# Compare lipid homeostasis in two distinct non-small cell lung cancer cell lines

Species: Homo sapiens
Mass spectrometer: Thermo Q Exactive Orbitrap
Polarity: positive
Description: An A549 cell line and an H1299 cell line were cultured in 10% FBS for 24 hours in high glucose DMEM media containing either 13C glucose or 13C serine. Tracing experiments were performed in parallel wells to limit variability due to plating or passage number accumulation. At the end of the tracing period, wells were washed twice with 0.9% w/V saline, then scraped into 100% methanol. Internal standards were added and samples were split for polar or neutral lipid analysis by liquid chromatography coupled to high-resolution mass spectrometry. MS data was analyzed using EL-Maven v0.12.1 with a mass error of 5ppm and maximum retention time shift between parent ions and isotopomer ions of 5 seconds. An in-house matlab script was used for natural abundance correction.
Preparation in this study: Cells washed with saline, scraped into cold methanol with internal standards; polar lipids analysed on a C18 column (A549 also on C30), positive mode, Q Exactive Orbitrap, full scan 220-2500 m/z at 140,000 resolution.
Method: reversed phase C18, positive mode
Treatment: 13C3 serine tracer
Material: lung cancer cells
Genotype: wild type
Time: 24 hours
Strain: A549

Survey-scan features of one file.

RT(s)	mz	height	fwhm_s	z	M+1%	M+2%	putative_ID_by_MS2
737	819.6361	3.5e6	12	-	-	-
739	794.6039	3.2e7	6	1	60	16
739	816.5866	4.3e6	5	1	56	-
740	732.5892	8.1e6	7	1	43	-
740	754.5658	3.1e6	7	1	27	-
741	1546.1785	1.3e7	7	1	104	53
741	890.5849	7.1e6	7	1	51	13
741	770.6030	6.4e6	5	1	47	9
741	824.5551	3.5e6	8	1	56	29
742	786.5996	1.2e9	8	1	49	14	C44H85NO8P+
742	744.5530	2.7e8	7	1	48	23
742	808.5810	1.3e8	7	1	49	-
742	834.5990	5.2e7	7	1	55	-	PC 40:6, C48H84NO8P [M+H]+
742	766.5345	4.1e7	7	1	48	-
742	794.5616	2.1e7	7	-	-	-
742	793.5552	2.1e7	5	-	-	-
742	603.5335	1.5e7	7	1	39	-	C39H71O4+
742	798.5985	1.0e7	16	1	51	-	C45H85NO8P+
742	814.5322	6.1e6	7	1	54	-
742	856.5812	5.8e6	7	1	57	-
742	1552.1293	4.7e6	6	1	79	-
742	1530.1458	4.5e6	6	1	114	66
742	859.6866	4.3e6	6	1	47	-
742	845.6488	4.2e6	13	1	46	-
742	809.0811	4.1e6	4	-	-	-
742	1594.1738	3.5e6	6	1	99	-
742	1572.1926	1.7e7	6	1	109	51
744	1596.1910	3.9e6	8	1	97	48
744	1554.1405	3.4e6	9	1	91	97
745	281.0507	5.9e6	432	-	-	-
745	1578.1404	3.8e6	7	1	67	47
745	1512.0980	3.0e6	7	1	78	105
746	768.5530	3.9e8	7	1	55	74
746	810.5989	2.5e8	7	1	49	-	PC 38:4, C46H84NO8P [M+H]+
746	627.5338	2.0e7	7	1	46	10
746	1536.0936	4.8e6	6	1	94	-
747	790.5335	5.0e7	7	1	53	-
747	792.5457	3.9e7	12	1	37	-
747	832.5815	2.5e7	8	1	51	-
748	738.5425	2.3e7	7	1	44	-
748	676.5264	7.1e6	6	1	43	-	C37H74NO7P [M+H]+
749	718.5734	5.1e7	7	1	43	-	PC O-32:1, C40H80NO7P [M+H]+
749	770.6019	1.1e7	6	1	47	13
749	740.5543	9.6e6	8	1	43	-
749	760.5262	4.1e6	5	1	45	-
749	812.5170	3.7e6	9	1	50	-
751	824.6141	3.9e6	15	1	53	20	C47H87NO8P+
752	707.4056	3.4e6	6	1	33	-
753	720.5891	6.3e7	7	1	44	13	C40H83NO7P+
753	836.6150	5.8e7	8	1	53	16
753	794.5683	2.3e7	7	1	52	-
753	858.5973	1.2e7	8	1	52	-
753	742.5712	1.1e7	7	1	45	-
753	738.6228	6.1e6	7	1	52	15
753	816.5507	6.1e6	7	1	45	-
753	756.5473	3.5e6	7	-	-	-
754	726.5420	4.7e7	7	1	45	-
754	732.5530	2.2e7	7	1	51	-	C40H79NO8P+
754	748.5244	1.2e7	6	1	48	-
754	754.5344	5.0e6	7	1	51	-
755	774.5998	1.5e8	8	1	48	14
755	796.5804	3.4e7	8	1	45	-
755	764.5589	3.2e6	8	1	45	-
756	550.6277	1.2e7	10	1	44	9
757	702.5425	2.3e8	7	1	44	13	C39H77NO7P+
757	744.5891	8.7e7	7	1	48	-
757	724.5243	5.4e7	7	1	45	-
757	766.5708	1.7e7	7	1	50	-
757	746.5080	7.7e6	7	1	39	-
757	561.5232	5.7e6	7	1	44	8	C37H69O3+
760	758.5690	1.1e7	9	1	50	-
760	793.5660	4.4e6	25	-	-	-
760	884.6132	3.3e6	7	1	68	26
760	780.5488	3.2e6	7	1	40	-
761	862.6310	1.5e7	8	1	52	20	PC 42:6, C50H88NO8P [M+H]+
761	764.6389	1.4e7	6	1	50	14
762	746.6050	1.8e8	7	1	47	13
762	768.5865	3.8e7	7	1	50	-
762	759.6367	1.3e7	7	1	55	57
762	772.5754	1.1e7	8	-	-	-
762	822.5969	9.5e6	8	1	47	-	C45H86NNaO8P+
762	781.6168	3.6e6	7	1	43	53
763	812.6151	8.6e7	16	1	52	15	PC 38:3, C46H86NO8P [M+H]+
763	800.6154	3.9e7	9	1	50	13	C45H87NO8P+
763	835.6009	1.1e7	16	-	-	-
763	684.2020	4.2e6	6	1	64	46
763	820.5226	3.5e6	7	1	49	22
764	776.5576	8.7e7	6	1	50	-	C45H79NO7P+
764	798.5400	2.4e7	6	1	50	-
764	818.6033	4.3e6	7	1	54	-
765	728.5582	5.1e7	11	1	45	15	C41H79NO7P+
765	770.6038	1.6e7	10	1	51	-
765	750.5406	1.3e7	11	1	47	-
765	720.5531	1.0e7	6	1	46	38	C39H79NO8P+
765	792.5872	3.1e6	8	-	-	-
768	762.5996	2.4e8	7	1	48	13	C42H85NO8P+
768	784.5814	4.2e7	7	1	47	-	PC 34:0, C42H84NO8P [M+Na]+
768	787.6582	5.9e6	12	1	33	9
769	752.5583	3.9e8	6	1	49	17
769	774.5396	8.8e7	6	1	50	-
769	611.5390	5.6e6	6	1	48	-
769	1504.1103	4.8e6	5	1	92	60
770	663.4528	1.4e8	6	1	47	11
770	794.6040	2.0e7	7	1	49	-	C44H86NNaO7P+
770	685.4348	1.4e7	6	1	48	12
770	796.5218	1.1e7	7	1	43	-
770	800.5553	5.1e6	20	1	48	-
770	722.5011	5.0e6	6	1	51	-
770	772.6198	3.2e7	8	1	48	12	PC O-36:2, C44H86NO7P [M+H]+
770	820.6202	6.9e6	7	1	33	-	PC O-40:6, C48H86NO7P [M+H]+
770	888.6471	5.7e6	7	1	49	20	C52H91NO8P+
771	523.4712	4.3e6	6	1	35	7
773	838.6304	2.2e7	17	1	50	16
773	772.5750	2.0e7	6	-	-	-
773	792.5496	7.0e6	7	-	-	-
774	770.5647	4.0e7	7	1	48	-
774	785.6518	2.1e7	11	1	47	-	C45H90N2O6P+
774	790.5327	4.7e6	8	1	49	-
774	807.6335	4.3e6	12	-	-	-	C45H89N2NaO6P+
774	746.5688	3.0e8	7	1	49	40
774	768.5505	5.7e7	7	1	47	-
774	702.3195	5.7e7	7	1	34	7
774	796.6193	2.5e7	7	1	50	15
774	605.5492	2.3e7	7	1	43	9	C39H73O4+
774	755.5719	1.9e7	11	1	43	10
774	718.2941	4.7e6	7	1	37	15
774	818.6013	3.8e6	7	1	54	-
774	826.6294	3.4e6	11	1	57	20
775	697.3645	3.9e8	6	1	34	7
776	778.5710	1.8e7	19	1	53	-	C45H81NO7P+
776	1556.1598	3.9e6	7	1	103	76
777	788.6154	8.5e8	8	1	49	14	C44H87NO8P+
777	1576.2244	6.6e6	5	1	92	52
777	847.6641	5.2e6	9	1	46	20
778	810.5969	1.4e8	9	1	48	-
778	811.0977	5.0e6	7	1	21	-
779	811.6655	3.9e7	7	1	55	41
779	796.5827	1.4e7	7	1	56	46	C45H83NO8P+
779	716.5581	7.6e6	7	1	51	-	C40H78NO7P [M+H]+
779	892.6007	7.2e6	10	1	52	18
779	826.5711	4.8e6	10	1	53	28	C47H82NNaO7P+
779	833.6496	8.9e6	8	1	59	47	C47H91N2O6P [M+Na]+
779	818.5653	3.4e6	7	1	60	-
780	868.5553	5.4e6	8	1	54	38
780	860.6137	4.1e6	8	-	-	-
780	761.6515	3.2e6	6	1	72	63
780	758.6046	2.8e6	15	1	41	-
781	793.5692	3.1e6	54	-	-	-	C44H83NaO8P+
781	549.4873	3.1e6	11	1	40	10
781	584.5243	2.9e6	11	1	44	17	DG 32:1, C35H66O5 [M+NH4]+
782	772.5850	2.8e7	9	1	51	25
782	794.5674	9.2e6	10	1	46	-
782	776.6156	5.0e6	9	1	45	12
782	589.4796	3.5e6	11	1	35	-
782	766.5736	3.3e6	8	1	42	-
782	895.5750	2.8e6	14	1	56	-
784	814.6316	1.2e8	9	1	51	15	C46H88NO8P [M+H]+
784	836.6133	3.3e7	9	1	51	-
784	803.6637	5.4e6	7	1	60	65
785	773.6525	3.6e6	7	1	47	27
785	760.6208	3.3e6	9	1	42	-
786	787.6675	3.7e6	8	-	-	-
787	754.5742	3.1e7	8	1	49	17	C43H81NO7P+
787	776.5567	9.8e6	8	1	52	-
788	864.6472	7.2e6	10	1	58	19	C50H90NO8P [M+H]+
790	778.5741	1.9e7	6	1	47	-	C45H80NO7P [M+H]+
790	800.5567	5.9e6	6	1	47	-
790	821.6515	4.1e6	7	-	-	-
790	799.6690	1.3e7	7	1	58	58	SM 41:2;O2, C46H91N2O6P [M+H]+
790	822.6433	7.4e6	6	1	59	74
790	782.6500	3.5e6	6	1	63	85
792	704.5585	7.5e6	7	1	41	-	C39H79NO7P+
794	804.5900	4.1e6	7	1	53	-	C47H83NO7P+
796	706.5733	3.8e6	7	1	46	22	C39H81NO7P+
796	798.6371	3.7e6	9	1	35	-
796	822.6002	3.0e6	9	1	55	-
797	829.6793	4.4e6	14	1	51	-
797	890.6633	3.9e6	10	1	59	-	PC 44:6, C52H92NO8P [M+H]+
800	565.5665	6.8e6	6	1	39	8
800	824.6117	2.9e6	13	1	52	-
801	730.5747	7.5e7	7	1	46	15	C41H81NO7P+
801	752.5565	2.4e7	7	1	45	-
801	748.6214	1.4e7	8	1	45	12	PC O-34:0, C42H86NO7P [M+H]+
801	802.6320	9.2e6	10	1	49	14	PC 37:1, C45H88NO8P [M+H]+
801	770.6030	3.6e6	8	1	49	-
802	774.5386	5.7e6	8	1	46	-
803	802.5726	5.6e6	7	1	50	-
803	758.2217	5.2e6	6	1	74	56
803	848.6579	4.4e6	7	1	51	46
803	610.5400	3.0e6	17	1	45	9
803	780.5902	1.8e7	7	1	53	19	C45H83NO7P+
803	840.6472	8.9e6	18	1	50	17
803	794.6036	3.4e6	9	1	52	-
804	772.6214	1.3e7	8	1	49	-	PC O-36:2, C44H86NO7P [M+H]+
805	808.6569	5.6e6	6	-	-	-
805	806.6476	3.7e6	5	1	66	-
806	733.5889	3.2e6	11	1	37	11
808	828.6475	3.3e6	9	1	50	-	C47H91NO8P+
809	787.6688	1.0e8	7	1	59	77
809	809.6507	3.2e7	7	1	59	76
